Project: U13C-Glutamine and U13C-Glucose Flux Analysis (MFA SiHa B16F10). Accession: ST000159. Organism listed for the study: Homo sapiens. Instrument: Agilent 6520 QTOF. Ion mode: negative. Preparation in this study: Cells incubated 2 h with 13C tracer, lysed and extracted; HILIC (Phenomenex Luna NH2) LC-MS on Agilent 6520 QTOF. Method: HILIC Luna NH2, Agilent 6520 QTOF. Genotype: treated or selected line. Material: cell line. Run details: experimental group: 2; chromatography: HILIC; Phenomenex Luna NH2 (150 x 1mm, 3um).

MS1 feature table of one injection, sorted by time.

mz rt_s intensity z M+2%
1102.996 669 1.8e3 - -
708.945 669 1.8e3 - -
289.067 669 1.7e3 - -
790.949 669 1.7e3 - -
418.035 669 1.4e3 - -
881.954 669 1.2e3 - -
504.060 669 1.2e3 - -
722.972 669 1.1e3 - -
1008.988 670 3.6e3 - -
814.928 670 1.9e3 - -
599.244 670 1.9e3 1 -
626.946 670 1.4e3 - -
1000.943 670 1.1e3 - -
956.961 671 4.0e3 - -
692.979 671 3.3e3 - -
950.942 671 2.2e3 - -
1090.989 671 2.1e3 - -
962.961 671 1.9e3 - -
764.982 671 1.5e3 - -
704.933 671 1.5e3 - -
347.021 671 1.4e3 - -
548.966 671 1.3e3 - -
890.984 671 1.1e3 - -
1037.964 671 1.1e3 - -
961.049 672 3.3e3 - -
681.970 672 2.2e3 - -
1032.952 672 1.8e3 - -
858.967 672 1.5e3 - -
861.992 672 1.5e3 - -
912.947 672 1.4e3 - -
958.967 672 1.4e3 - -
859.944 672 1.3e3 - -
914.965 672 1.2e3 - -
1172.977 672 1.2e3 - -
755.993 672 1.1e3 - -
673.987 672 1.1e3 - -
1040.043 673 2.5e3 - -
775.977 673 2.4e3 - -
402.995 673 2.1e3 - -
177.037 673 2.0e3 - -
999.942 673 1.7e3 - -
709.974 673 1.7e3 - -
1149.010 673 1.6e3 - -
506.007 673 1.5e3 - -
1062.915 673 1.4e3 - -
937.997 673 1.2e3 - -
653.950 673 1.1e3 - -
553.046 674 4.2e3 - -
1067.027 674 3.2e3 - -
724.970 674 1.8e3 - -
794.955 674 1.7e3 - -
793.935 674 1.4e3 - -
799.952 674 1.4e3 - -
951.951 674 1.3e3 - -
706.951 674 1.3e3 - -
967.979 674 1.2e3 - -
544.941 674 1.2e3 - -
389.313 674 1.1e3 - -
804.967 674 1.1e3 - -
884.972 675 2.9e3 - -
635.038 675 2.9e3 - -
720.964 675 2.6e3 - -
406.165 675 2.1e3 - -
768.959 675 1.9e3 - -
446.983 675 1.6e3 - -
1044.952 675 1.6e3 - -
765.966 675 1.5e3 - -
695.950 675 1.5e3 - -
1120.942 675 1.5e3 - -
649.011 675 1.4e3 - -
650.911 675 1.2e3 - -
904.995 675 1.2e3 - -
694.962 675 1.2e3 - -
846.978 675 1.1e3 - -
932.928 675 1.1e3 - -
780.001 676 2.1e3 - -
777.950 676 1.5e3 - -
733.939 676 1.4e3 - -
1033.966 676 1.4e3 - -
767.981 676 1.3e3 - -
830.940 676 1.2e3 - -
455.018 677 3.8e3 - -
1020.996 677 3.1e3 1 -
619.029 677 2.4e3 - -
806.995 677 2.3e3 - -
958.978 677 1.5e3 - -
644.971 677 1.3e3 - -
870.945 677 1.3e3 - -
1009.990 677 1.3e3 - -
217.030 677 1.1e3 - -
1006.930 677 1.1e3 - -
577.008 678 2.2e3 - -
567.011 678 1.9e3 - -
183.006 678 1.8e3 - -
650.921 678 1.2e3 - -
615.997 679 2.7e3 - -
966.993 679 2.6e3 - -
996.029 679 2.3e3 - -
786.934 679 2.0e3 - -
642.972 679 1.9e3 - -
299.106 679 1.9e3 - -
982.991 679 1.9e3 - -
705.986 679 1.5e3 - -
1101.007 679 1.4e3 - -
1068.001 679 1.2e3 - -
812.925 679 1.2e3 - -
942.968 679 1.2e3 - -
135.029 680 3.6e3 - -
822.017 680 3.4e3 - -
768.971 680 2.0e3 - -
235.183 680 1.6e3 - -
693.976 680 1.5e3 - -
808.979 680 1.3e3 - -
961.033 681 2.9e3 1 -
484.096 681 2.2e3 - -
627.975 681 2.1e3 - -
986.018 681 1.8e3 - -
402.092 681 1.7e3 - -
1149.024 681 1.5e3 - -
1048.965 681 1.3e3 - -
592.035 681 1.2e3 - -
537.024 682 3.2e3 - -
845.982 682 2.1e3 - -
876.950 682 1.5e3 - -
726.991 682 1.3e3 - -
291.104 682 1.3e3 - -
869.950 682 1.2e3 - -
157.124 682 1.2e3 - -
396.978 682 1.2e3 - -
202.053 682 1.1e3 - -
874.936 683 4.1e3 - -
798.058 683 3.1e3 1 -
961.052 683 3.0e3 - -
1021.002 683 3.0e3 - -
329.992 683 2.4e3 - -
763.975 683 2.2e3 - -
750.997 683 2.2e3 - -
299.107 683 1.8e3 - -
788.944 683 1.5e3 - -
846.968 683 1.5e3 - -
685.974 683 1.3e3 - -
217.033 683 1.2e3 - -
628.925 683 1.1e3 - -
511.031 683 1.1e3 - -
802.969 684 3.2e3 1 -
880.044 684 2.7e3 - -
544.118 684 2.6e3 - -
440.953 684 2.1e3 - -
682.972 684 1.8e3 - -
954.955 684 1.7e3 - -
776.968 684 1.6e3 - -
791.973 684 1.5e3 - -
691.999 684 1.5e3 - -
777.942 684 1.4e3 - -
169.011 684 1.4e3 - -
978.921 684 1.2e3 - -
639.962 684 1.2e3 - -
996.990 684 1.2e3 - -
861.007 685 3.6e3 1 -
697.998 685 3.0e3 1 -
716.948 685 2.8e3 - -
798.951 685 2.6e3 - -
904.018 685 2.6e3 - -
857.982 685 2.2e3 - -
732.916 685 1.7e3 - -
566.099 685 1.5e3 - -
1100.998 685 1.4e3 - -
1021.989 685 1.4e3 - -
198.083 685 1.3e3 - -
1068.015 685 1.3e3 - -
789.933 685 1.2e3 - -
622.933 685 1.2e3 - -
727.980 685 1.1e3 - -
1034.952 685 1.1e3 - -
884.983 686 2.6e3 - -
604.965 686 2.4e3 - -
880.962 686 2.4e3 - -
626.124 686 2.1e3 - -
154.092 686 1.8e3 - -
872.956 686 1.7e3 - -
654.948 686 1.7e3 - -
734.934 686 1.6e3 - -
560.983 686 1.4e3 - -
634.950 686 1.4e3 - -
708.129 686 1.4e3 - -
942.987 686 1.3e3 - -
277.123 686 1.2e3 - -
790.135 686 1.2e3 - -
694.957 686 1.2e3 - -
447.279 686 1.2e3 - -
755.985 686 1.1e3 - -
723.970 686 1.1e3 - -
448.270 686 1.1e3 - -
642.970 687 1.7e3 - -
850.969 687 1.5e3 - -
885.964 687 1.3e3 - -
238.081 687 1.2e3 - -
952.937 687 1.2e3 - -
809.979 687 1.2e3 - -
1038.945 688 2.5e3 - -
